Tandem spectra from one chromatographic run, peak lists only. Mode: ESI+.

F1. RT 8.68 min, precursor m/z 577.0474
117.098 157
175.139 60
233.182 67
331.212 79
349.185 67
389.252 143
447.292 144
505.336 132
563.380 72
577.047 999

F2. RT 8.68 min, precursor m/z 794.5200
117.097 64
157.126 35
175.138 50
186.129 56
233.180 42
389.256 39
447.297 48
579.335 33
753.462 36
794.521 999

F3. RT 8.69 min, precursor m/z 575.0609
117.098 964
175.138 453
313.204 484
331.211 840
349.185 596
371.242 479
389.254 999
447.288 873
505.330 979
563.377 666

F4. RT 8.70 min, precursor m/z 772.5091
99.088 29
117.098 50
175.138 53
186.129 34
389.257 45
447.294 44
651.391 30
709.439 32
767.471 33
772.508 999

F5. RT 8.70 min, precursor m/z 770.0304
117.097 999
157.128 429
175.138 902
186.129 431
233.179 761
389.251 473
447.297 412
651.397 390
709.435 449
767.479 463

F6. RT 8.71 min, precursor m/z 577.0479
117.098 129
175.137 82
313.199 44
331.209 64
389.251 143
447.291 125
505.338 99
563.356 54
575.390 44
577.045 999

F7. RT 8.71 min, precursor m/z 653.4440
117.096 999
133.092 973
175.138 723
177.118 390
389.259 602
447.298 463
505.335 455
565.359 387
595.396 893
595.737 444

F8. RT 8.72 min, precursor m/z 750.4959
117.097 70
175.138 54
233.180 29
389.254 37
447.296 32
747.489 84
747.820 130
748.153 67
748.491 34
750.495 999

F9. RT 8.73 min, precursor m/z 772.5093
117.097 68
157.109 31
157.127 33
175.139 54
233.179 39
389.251 34
447.296 43
505.331 31
709.439 36
772.508 999

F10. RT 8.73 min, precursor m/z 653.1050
117.097 999
133.091 529
175.136 710
177.118 506
389.252 766
447.292 627
505.335 632
525.290 491
650.090 484
650.420 509

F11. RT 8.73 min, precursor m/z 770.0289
103.045 374
117.097 999
175.138 779
186.129 490
233.181 502
389.255 453
447.295 523
766.518 802
767.018 404
768.484 338

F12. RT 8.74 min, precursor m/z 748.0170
99.088 369
117.097 786
175.139 840
186.129 415
433.246 400
447.295 491
549.325 459
744.845 747
745.184 999
745.517 837

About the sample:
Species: Mus musculus
Acquired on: impact
Method: LC-MS C18 positive ESI, maXis Impact
Time: day 35 post-infection
Health: Chagas disease (infected)
Latitude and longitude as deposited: 32.84 N, 117.26 W
Treatment: Trypanosoma cruzi infection (CL+Luc)
Extract: 50% methanol
Material: feces
Infection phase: post
